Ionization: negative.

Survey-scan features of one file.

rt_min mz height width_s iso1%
5.72 206.975 1.0e1 6 -
5.72 162.838 1.0e1 5 -
5.72 134.866 8.1e0 3 -
5.74 554.112 1.6e1 5 -
5.74 837.286 7.1e0 3 -
5.75 691.088 5.3e1 6 -
5.76 663.257 1.5e1 7 -
5.76 839.291 1.4e1 6 -
5.76 187.856 6.1e0 5 -
5.76 809.013 5.1e0 5 -
5.77 103.919 1.3e1 6 -
5.77 145.934 9.1e0 5 -
5.77 621.122 6.1e0 4 -
5.78 808.315 4.4e1 6 -
5.78 809.300 1.6e1 4 -
5.78 601.266 1.1e1 2 -
5.78 163.848 3.0e0 4 -
5.79 619.319 1.2e1 4 -
5.79 546.119 1.0e1 4 -
5.80 178.971 6.1e0 5 -
5.82 777.290 1.5e1 4 -
5.82 134.987 8.1e0 5 -
5.82 123.901 7.1e0 7 -
5.83 683.206 8.1e0 5 -
5.83 118.990 5.1e0 4 -
5.83 102.947 2.5e1 7 -
5.83 135.898 6.1e0 4 -
5.84 464.105 5.1e1 4 -
5.84 133.016 1.2e1 5 -
5.86 127.870 1.6e1 6 -
5.86 117.924 9.1e0 4 -
5.87 168.834 2.0e1 3 -
5.87 757.232 1.0e1 6 -
5.88 179.105 1.5e1 3 -
5.88 164.839 4.1e0 4 -
5.89 546.105 1.9e1 7 -
5.89 621.351 6.1e0 6 -
5.89 723.384 6.1e0 6 -
5.89 125.874 2.0e1 9 -
5.90 853.326 8.1e0 5 -
5.90 572.279 5.1e0 4 -
5.90 122.896 5.1e0 4 -
5.93 427.165 2.7e1 5 -
5.93 677.139 2.3e1 6 -
5.93 517.141 8.0e0 4 -
5.94 102.950 2.3e1 12 -
5.94 543.170 1.3e1 6 -
5.94 146.942 1.4e1 4 -
5.94 730.044 7.8e0 5 -
5.95 521.332 3.0e1 14 -
5.95 430.117 1.6e1 4 -
5.95 103.921 1.3e1 11 -
5.96 959.279 2.2e1 4 -
5.97 836.362 1.4e1 6 -
5.98 518.077 2.9e1 5 -
5.98 589.269 1.7e1 3 -
5.99 591.016 5.2e1 3 -
5.99 546.078 3.7e1 5 -
5.99 170.832 2.5e1 20 -
5.99 977.191 1.9e1 5 -
5.99 645.246 1.3e1 5 -
5.99 186.860 8.1e0 4 -
6.00 564.994 3.3e1 6 -
6.00 532.026 3.2e1 5 -
6.00 571.039 2.9e1 4 -
6.00 691.944 2.3e1 5 -
6.00 873.275 1.3e1 3 -
6.00 259.013 9.1e0 5 -
6.00 677.946 6.1e0 5 -
6.00 547.034 5.5e1 5 -
6.00 573.033 2.6e1 6 -
6.00 954.221 2.4e1 5 -
6.00 133.015 1.3e1 5 -
6.00 478.799 1.1e1 5 -
6.00 1003.324 9.8e0 4 -
6.00 647.960 8.1e0 3 -
6.00 128.930 6.1e0 3 -
6.00 617.050 6.1e0 4 -
6.00 132.868 5.1e0 4 -
6.01 556.059 3.5e1 5 -
6.01 487.124 3.4e1 5 -
6.01 624.995 1.5e1 4 -
6.01 145.933 1.0e1 5 -
6.02 593.027 1.4e1 3 -
6.03 114.935 8.4e0 4 -
6.03 678.972 6.1e0 3 -
6.04 587.048 2.3e1 6 -
6.04 115.921 2.1e1 23 -
6.04 657.977 6.0e0 5 -
6.05 371.113 4.8e1 7 30
6.05 545.022 1.3e1 5 -
6.05 593.172 2.2e1 3 -
6.06 586.028 3.2e1 3 -
6.06 172.835 1.8e1 7 -
6.08 184.879 5.1e0 7 -
6.09 103.918 1.3e1 10 -
6.10 117.930 9.9e0 9 -
6.10 503.324 7.1e0 6 -
6.10 161.042 5.1e0 5 -
6.11 137.009 4.4e1 19 -
